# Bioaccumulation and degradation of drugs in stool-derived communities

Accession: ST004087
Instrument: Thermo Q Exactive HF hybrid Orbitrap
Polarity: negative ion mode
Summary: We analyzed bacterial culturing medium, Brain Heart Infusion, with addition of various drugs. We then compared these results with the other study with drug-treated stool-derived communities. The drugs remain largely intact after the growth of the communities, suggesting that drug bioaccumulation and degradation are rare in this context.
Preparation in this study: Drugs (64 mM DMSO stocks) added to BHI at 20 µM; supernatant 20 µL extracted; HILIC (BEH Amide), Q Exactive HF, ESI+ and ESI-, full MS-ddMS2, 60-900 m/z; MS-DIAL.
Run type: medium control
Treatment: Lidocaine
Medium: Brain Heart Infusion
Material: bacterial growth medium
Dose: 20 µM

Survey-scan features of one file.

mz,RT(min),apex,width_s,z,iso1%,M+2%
355.199,2.46,1.5e5,3,-,-,-
342.167,2.46,1.5e5,3,-,-,-
450.246,2.46,1.3e5,3,-,-,-
142.050,2.47,1.4e6,3,1,8,-
68.995,2.47,8.4e5,10,-,-,-
322.115,2.47,8.3e5,2,-,-,-
61.987,2.47,7.8e5,2,-,-,-
279.135,2.47,7.7e5,3,1,20,-
366.180,2.47,7.3e5,3,1,20,34
232.931,2.47,6.1e5,3,1,19,-
272.162,2.47,5.3e5,3,-,-,-
376.188,2.47,4.7e5,3,-,-,-
501.200,2.47,2.5e5,2,-,-,-
459.199,2.47,2.3e5,2,-,-,-
323.102,2.47,2.1e5,2,-,-,-
217.083,2.47,1.9e5,2,-,-,-
272.024,2.47,1.8e5,2,-,-,-
245.044,2.47,1.6e5,2,-,-,-
444.197,2.47,1.5e5,2,-,-,-
301.177,2.47,1.4e5,4,-,-,-
392.183,2.47,1.3e5,3,-,-,-
365.120,2.47,9.3e5,2,-,-,-
409.147,2.47,8.7e5,2,-,-,-
305.081,2.47,8.6e5,2,-,-,-
245.097,2.47,4.9e5,3,1,17,-
177.040,2.47,4.8e5,2,-,-,-
363.178,2.47,3.2e5,4,-,-,-
236.093,2.47,3.2e5,2,-,-,-
144.077,2.47,3.0e5,2,-,-,-
214.974,2.47,3.0e5,2,-,-,-
174.077,2.47,2.9e5,3,-,-,-
117.928,2.47,2.8e5,3,-,-,-
470.262,2.47,2.5e5,2,-,-,-
409.246,2.47,2.3e5,4,-,-,-
425.160,2.47,2.0e5,3,-,-,-
105.018,2.47,2.0e5,3,-,-,-
314.136,2.47,1.9e5,4,-,-,-
215.093,2.47,1.8e5,3,-,-,-
358.199,2.47,1.6e5,3,-,-,-
224.067,2.47,1.6e5,3,-,-,-
447.226,2.47,1.4e5,3,-,-,-
233.930,2.47,1.4e5,3,-,-,-
258.110,2.47,1.4e5,3,-,-,-
227.104,2.47,1.4e5,3,-,-,-
221.093,2.48,1.5e6,3,1,10,-
401.157,2.48,4.3e5,2,-,-,-
88.040,2.48,4.2e5,2,-,-,-
134.046,2.48,3.9e5,16,-,-,-
333.131,2.48,3.4e5,3,-,-,-
201.957,2.48,3.3e5,2,-,-,-
284.162,2.48,2.9e5,3,-,-,-
131.045,2.48,2.7e5,1,-,-,-
657.327,2.48,2.4e5,3,1,35,-
444.247,2.48,2.3e5,2,-,-,-
260.104,2.48,2.0e5,2,-,-,-
143.034,2.49,1.4e6,5,1,6,-
393.188,2.49,1.1e6,5,1,17,-
131.034,2.49,5.3e5,5,-,-,-
297.071,2.49,3.6e5,2,-,-,-
85.029,2.49,1.6e5,5,-,-,-
113.006,2.49,6.3e5,2,-,-,-
129.936,2.49,5.8e5,2,-,-,-
112.962,2.49,5.8e5,2,-,-,-
187.022,2.49,5.4e5,2,-,-,-
99.925,2.49,4.8e5,3,-,-,-
252.099,2.49,3.2e5,2,-,-,-
174.926,2.49,2.2e5,2,-,-,-
261.979,2.49,1.8e5,2,-,-,-
281.112,2.49,1.5e5,3,-,-,-
113.988,2.50,1.0e6,2,-,-,-
269.112,2.50,6.1e5,5,-,-,-
725.376,2.50,1.9e5,3,-,-,-
690.880,2.51,6.6e5,3,-,-,-
826.855,2.51,3.3e5,3,-,-,-
523.253,2.51,2.9e5,3,-,-,-
289.081,2.51,2.3e5,2,-,-,-
326.125,2.51,1.9e5,4,-,-,-
112.648,2.51,1.6e5,3,-,-,-
248.054,2.52,1.3e6,2,1,11,-
792.862,2.52,1.0e6,3,1,15,-
267.060,2.52,8.6e5,3,1,13,-
316.042,2.52,7.8e5,2,-,-,-
860.849,2.52,5.7e5,3,1,16,-
758.868,2.52,5.4e5,3,-,-,-
335.048,2.52,4.5e5,2,-,-,-
384.029,2.52,3.6e5,2,-,-,-
622.892,2.52,3.0e5,3,-,-,-
337.100,2.52,2.4e5,4,-,-,-
759.369,2.52,1.8e5,3,-,-,-
894.843,2.52,1.7e5,3,-,-,-
403.035,2.52,1.7e5,2,-,-,-
691.381,2.52,1.6e5,3,-,-,-
827.357,2.52,1.5e5,2,-,-,-
212.115,2.52,1.4e5,3,-,-,-
184.059,2.52,4.7e5,3,-,-,-
102.956,2.52,2.4e5,3,-,-,-
452.017,2.52,2.1e5,2,-,-,-
793.363,2.52,1.8e5,3,2,82,-
84.990,2.52,1.7e5,4,-,-,-
62.240,2.52,1.3e5,3,-,-,-
62.241,2.52,1.3e5,3,-,-,-
367.109,2.53,1.8e5,4,-,-,-
391.072,2.54,2.5e5,2,-,-,-
228.049,2.54,1.9e5,3,-,-,-
160.061,2.54,1.4e6,4,1,6,-
132.923,2.54,9.3e5,5,-,-,-
323.084,2.54,6.0e5,2,-,-,-
285.107,2.54,3.8e5,4,-,-,-
98.938,2.54,3.3e5,2,-,-,-
603.948,2.54,3.1e5,2,-,-,-
671.936,2.54,3.1e5,2,-,-,-
739.924,2.54,2.7e5,2,-,-,-
156.077,2.54,2.5e5,2,-,-,-
495.190,2.54,2.2e5,2,-,-,-
102.931,2.54,1.7e5,5,-,-,-
215.997,2.54,1.7e5,3,-,-,-
489.236,2.54,1.6e5,2,-,-,-
353.094,2.54,1.5e5,2,-,-,-
459.059,2.54,1.4e5,2,-,-,-
331.998,2.55,1.4e6,3,1,10,-
399.985,2.55,1.1e6,2,1,14,-
113.008,2.55,9.3e5,2,-,-,-
173.926,2.55,8.9e5,4,-,-,-
116.920,2.55,7.6e5,3,-,-,-
473.208,2.55,7.5e5,3,1,19,-
101.933,2.55,6.6e5,5,-,-,-
299.123,2.55,6.4e5,2,-,-,-
467.973,2.55,6.3e5,2,-,-,-
475.181,2.55,5.6e5,2,1,24,-
316.188,2.55,4.5e5,3,-,-,-
535.960,2.55,4.4e5,2,-,-,-
145.923,2.55,4.1e5,4,-,-,-
113.925,2.55,4.0e5,4,-,-,-
370.162,2.55,3.7e5,4,-,-,-
129.936,2.55,2.9e5,5,-,-,-
297.070,2.55,2.7e5,3,-,-,-
543.169,2.55,1.9e5,2,-,-,-
521.187,2.55,1.4e5,2,-,-,-
227.077,2.56,1.3e6,2,-,-,-
499.205,2.56,6.5e5,4,-,-,-
223.083,2.56,4.4e5,4,-,-,-
201.981,2.56,3.9e5,2,-,-,-
305.018,2.56,3.6e5,3,-,-,-
443.179,2.56,3.3e5,5,-,-,-
270.146,2.56,2.5e5,2,-,-,-
346.144,2.56,1.8e5,2,-,-,-
219.081,2.56,1.5e6,4,1,9,-
506.237,2.56,1.2e6,3,1,31,-
381.188,2.56,8.3e5,2,-,-,-
415.035,2.56,5.8e5,2,-,-,-
358.199,2.56,4.0e5,3,-,-,-
483.023,2.56,3.0e5,2,-,-,-
551.010,2.56,2.7e5,1,-,-,-
512.273,2.56,2.6e5,3,-,-,-
124.007,2.57,1.1e6,3,-,-,-
347.047,2.57,1.0e6,2,-,-,-
411.199,2.57,1.0e6,2,-,-,-
356.146,2.57,7.4e5,4,-,-,-
170.045,2.57,6.3e5,2,-,-,-
399.144,2.57,5.2e5,2,-,-,-
272.162,2.57,3.0e5,3,-,-,-
427.183,2.57,1.7e5,2,-,-,-
349.125,2.57,1.5e5,2,-,-,-
77.026,2.58,1.1e6,2,-,-,-
284.162,2.58,1.1e6,3,-,-,-
77.024,2.58,1.1e6,2,-,-,-
338.109,2.58,1.0e6,2,-,-,-
173.056,2.58,8.3e5,2,-,-,-
602.284,2.58,7.3e5,3,-,-,-
201.051,2.58,6.8e5,2,-,-,-
114.055,2.58,3.8e5,4,-,-,-
202.108,2.58,3.6e5,3,-,-,-
369.214,2.58,3.1e5,2,-,-,-
125.024,2.58,3.0e5,3,-,-,-
341.183,2.58,2.9e5,5,-,-,-
393.188,2.58,2.4e5,5,-,-,-
327.131,2.58,2.2e5,4,-,-,-
350.109,2.58,2.1e5,2,-,-,-
300.120,2.58,2.1e5,2,-,-,-
342.131,2.58,2.0e5,2,-,-,-
115.003,2.58,1.5e6,2,-,-,-
144.029,2.58,1.3e6,2,-,-,-
279.099,2.58,1.2e6,2,-,-,-
346.162,2.58,1.2e6,2,-,-,-
332.183,2.58,1.1e6,2,-,-,-
249.091,2.58,1.0e6,3,-,-,-
217.030,2.58,9.4e5,2,-,-,-
371.267,2.58,5.4e5,2,-,-,-
242.078,2.58,5.2e5,4,-,-,-
246.062,2.58,5.1e5,2,-,-,-
204.051,2.58,5.1e5,4,-,-,-
416.132,2.58,4.5e5,2,-,-,-
126.019,2.58,4.0e5,2,-,-,-
222.077,2.58,3.8e5,2,-,-,-
61.987,2.58,3.7e5,3,-,-,-
207.051,2.58,3.4e5,4,-,-,-
352.151,2.58,3.3e5,4,-,-,-
415.220,2.58,3.2e5,5,-,-,-
421.183,2.58,3.0e5,2,-,-,-
117.928,2.58,2.8e5,4,-,-,-
217.059,2.58,2.6e5,7,-,-,-
177.040,2.59,1.5e6,7,-,-,-
344.183,2.59,1.5e6,3,-,-,-
440.252,2.59,1.5e6,2,-,-,-
85.028,2.59,1.4e6,2,-,-,-
328.115,2.59,1.3e6,2,-,-,-
354.131,2.59,1.1e6,2,-,-,-
280.989,2.59,5.1e5,1,-,-,-
264.110,2.59,4.3e5,3,-,-,-
213.002,2.59,3.7e5,2,-,-,-
259.007,2.59,3.1e5,3,-,-,-
95.013,2.59,2.4e5,4,-,-,-
217.113,2.59,2.2e5,3,-,-,-
301.152,2.60,1.5e6,2,-,-,-
666.348,2.60,1.3e6,2,1,37,-
186.040,2.60,1.2e6,2,-,-,-
583.310,2.60,9.6e5,2,1,27,-
704.310,2.60,5.8e5,3,-,-,-
774.333,2.60,5.3e5,2,-,-,-
191.973,2.60,4.5e5,2,-,-,-
132.066,2.60,3.6e5,2,-,-,-
180.066,2.60,1.9e5,3,-,-,-
205.065,2.60,9.2e5,3,-,-,-
343.199,2.60,4.0e5,3,-,-,-
275.089,2.60,3.7e5,2,-,-,-
250.094,2.60,3.1e5,6,-,-,-
335.147,2.60,2.6e5,2,-,-,-
327.118,2.60,2.0e5,3,-,-,-
188.093,2.61,1.3e6,4,-,-,-
640.332,2.61,8.8e5,2,1,42,-
353.157,2.61,7.3e5,2,-,-,-
292.131,2.61,5.8e5,2,-,-,-
228.063,2.61,4.9e5,2,-,-,-
435.200,2.61,4.0e5,2,-,-,-
241.081,2.61,3.8e5,2,-,-,-
300.157,2.61,2.0e5,3,-,-,-
447.192,2.62,1.0e6,3,1,27,-
576.235,2.62,7.9e5,2,-,-,-
302.172,2.62,7.5e5,2,-,-,-
159.040,2.62,4.5e5,2,-,-,-
104.034,2.62,4.5e5,3,-,-,-
407.167,2.62,3.4e5,2,-,-,-
129.102,2.62,3.3e5,4,-,-,-
233.078,2.62,3.1e5,1,-,-,-
705.313,2.62,2.5e5,2,-,-,-
469.206,2.62,2.2e5,2,-,-,-
473.154,2.62,2.0e5,2,-,-,-
60.766,2.62,2.0e5,2,-,-,-
60.765,2.62,1.9e5,2,-,-,-
289.937,2.62,1.7e5,3,-,-,-
431.142,2.62,1.2e6,2,-,-,-
475.205,2.62,7.8e5,2,-,-,-
351.105,2.62,6.1e5,2,-,-,-
185.056,2.62,6.1e5,2,-,-,-
329.060,2.62,4.3e5,2,-,-,-
261.073,2.62,4.2e5,2,-,-,-
286.104,2.62,3.3e5,2,-,-,-
64.783,2.62,2.5e5,3,-,-,-
283.055,2.62,2.4e5,2,-,-,-
64.782,2.62,2.4e5,3,-,-,-
171.077,2.62,1.8e5,2,-,-,-
274.130,2.62,1.7e5,3,-,-,-
334.144,2.62,1.3e5,2,-,-,-
433.194,2.63,4.2e5,2,-,-,-
854.427,2.63,3.7e5,2,1,48,-
245.078,2.63,2.7e5,7,-,-,-
406.183,2.63,2.5e5,4,-,-,-
153.066,2.63,2.1e5,2,-,-,-
275.071,2.64,6.9e5,2,-,-,-
576.272,2.64,2.9e5,2,-,-,-
277.123,2.64,2.2e5,3,-,-,-
190.928,2.64,2.0e5,3,-,-,-
395.131,2.65,7.7e5,3,-,-,-
331.113,2.65,5.6e5,3,-,-,-
435.246,2.65,5.1e5,2,-,-,-
242.126,2.65,4.4e5,2,-,-,-
187.072,2.65,2.6e5,2,-,-,-
92.006,2.65,1.4e5,2,-,-,-
88.039,2.65,1.1e6,1,-,-,-
436.158,2.65,1.1e6,2,-,-,-
355.199,2.65,5.9e5,2,-,-,-
439.194,2.65,3.4e5,2,-,-,-
372.140,2.65,2.4e5,4,-,-,-
364.199,2.65,2.2e5,2,-,-,-
476.273,2.65,2.1e5,2,-,-,-
278.116,2.65,1.9e5,2,-,-,-
156.066,2.66,1.4e6,2,-,-,-
438.210,2.66,1.3e6,2,-,-,-
281.114,2.66,1.3e6,2,-,-,-
315.094,2.66,1.1e6,2,-,-,-
354.141,2.66,9.6e5,2,-,-,-
209.066,2.66,8.3e5,4,-,-,-
179.731,2.66,6.0e5,2,-,-,-
144.030,2.66,5.3e5,3,-,-,-
310.097,2.66,3.6e5,4,-,-,-
215.114,2.66,3.0e5,2,-,-,-
472.242,2.66,2.9e5,3,-,-,-
218.067,2.66,2.4e5,2,-,-,-
399.273,2.66,2.3e5,4,-,-,-
263.044,2.66,1.8e5,2,-,-,-
159.029,2.66,1.5e5,5,-,-,-
154.998,2.66,1.4e5,3,-,-,-
227.104,2.67,1.4e6,3,1,20,-
229.047,2.67,1.4e6,2,-,-,-
387.061,2.67,1.4e6,2,-,-,-
410.131,2.67,1.3e6,2,-,-,-
87.008,2.67,1.3e6,3,-,-,-
330.077,2.67,1.3e6,3,-,-,-
278.982,2.67,1.1e6,3,-,-,-
329.183,2.67,1.1e6,2,-,-,-
130.061,2.67,9.1e5,2,-,-,-
262.087,2.67,8.6e5,2,-,-,-
205.035,2.67,8.3e5,5,-,-,-
458.189,2.67,8.1e5,2,-,-,-
424.032,2.67,7.7e5,2,-,-,-
131.034,2.67,7.3e5,2,-,-,-
265.094,2.67,7.3e5,2,-,-,-
332.183,2.67,7.3e5,2,-,-,-
284.045,2.67,6.8e5,2,-,-,-
357.251,2.67,6.0e5,3,-,-,-
358.125,2.67,5.4e5,5,-,-,-
314.100,2.67,5.4e5,2,-,-,-
440.080,2.67,4.5e5,2,-,-,-
333.016,2.67,4.3e5,2,-,-,-
338.136,2.67,4.3e5,3,-,-,-
89.780,2.67,4.1e5,2,-,-,-
261.979,2.67,4.1e5,2,-,-,-
443.215,2.67,3.9e5,3,-,-,-
223.028,2.67,3.8e5,3,-,-,-
275.089,2.67,3.8e5,3,-,-,-
349.162,2.67,3.7e5,13,-,-,-
526.253,2.67,3.5e5,2,-,-,-
486.258,2.67,3.5e5,3,-,-,-
202.035,2.67,3.4e5,3,-,-,-
303.084,2.67,3.3e5,4,-,-,-
245.047,2.67,3.2e5,5,-,-,-
447.210,2.67,3.0e5,3,-,-,-
401.204,2.67,2.8e5,8,-,-,-
429.163,2.67,2.4e5,6,-,-,-
246.111,2.67,2.2e5,5,-,-,-
222.077,2.67,1.8e5,3,-,-,-
251.077,2.67,1.7e5,3,-,-,-
132.987,2.67,1.4e5,4,-,-,-
626.299,2.67,1.3e6,2,1,35,-
279.099,2.67,1.3e6,3,-,-,-
278.125,2.67,1.2e6,4,-,-,-
525.232,2.67,1.1e6,2,-,-,-
470.152,2.67,1.1e6,3,-,-,-
196.072,2.67,9.4e5,2,-,-,-
522.231,2.67,8.6e5,2,-,-,-
131.045,2.67,7.1e5,2,-,-,-
284.136,2.67,6.6e5,2,-,-,-
187.941,2.67,6.5e5,6,-,-,-
130.050,2.67,6.4e5,3,-,-,-
399.189,2.67,6.0e5,3,-,-,-
371.267,2.67,5.9e5,4,-,-,-
454.205,2.67,5.7e5,2,-,-,-
498.231,2.67,4.7e5,2,-,-,-
573.268,2.67,4.2e5,3,1,57,-
375.189,2.67,3.9e5,5,-,-,-
431.215,2.67,3.8e5,3,-,-,-
417.200,2.67,3.8e5,8,-,-,-
283.153,2.67,3.7e5,2,-,-,-
243.018,2.67,3.7e5,3,-,-,-
272.089,2.67,3.1e5,2,-,-,-
166.018,2.67,2.9e5,2,-,-,-
317.099,2.67,2.8e5,3,-,-,-
456.247,2.67,2.4e5,3,-,-,-
132.985,2.67,2.3e5,5,-,-,-
473.226,2.67,2.1e5,5,-,-,-
392.118,2.67,1.9e5,3,-,-,-
221.066,2.67,1.4e5,3,-,-,-
504.148,2.68,1.4e6,2,1,21,-
560.240,2.68,9.2e5,3,-,-,-
155.046,2.68,8.8e5,2,-,-,-
191.055,2.68,7.3e5,3,-,-,-
544.263,2.68,7.2e5,2,1,34,-
446.142,2.68,6.4e5,2,-,-,-
484.216,2.68,5.5e5,2,-,-,-
272.078,2.68,4.1e5,2,-,-,-
298.070,2.68,4.1e5,1,-,-,-
234.062,2.68,3.5e5,3,-,-,-
347.109,2.68,3.2e5,1,-,-,-
765.345,2.68,2.6e5,2,-,-,-
306.113,2.68,2.4e5,3,-,-,-
529.263,2.68,2.3e5,4,-,-,-
225.007,2.68,2.2e5,4,-,-,-
61.032,2.68,2.1e5,3,-,-,-
226.120,2.68,1.7e5,3,-,-,-
263.071,2.69,1.2e6,2,-,-,-
744.341,2.69,4.0e5,2,-,-,-
317.045,2.69,2.2e5,4,-,-,-
421.183,2.70,1.4e6,3,1,23,-
526.216,2.70,1.2e6,2,1,28,-
202.997,2.70,4.6e5,2,-,-,-
289.141,2.70,4.4e5,3,-,-,-
495.258,2.70,4.2e5,3,-,-,-
336.122,2.70,3.2e5,5,-,-,-
351.087,2.70,2.7e5,3,-,-,-
344.055,2.70,2.1e5,2,-,-,-
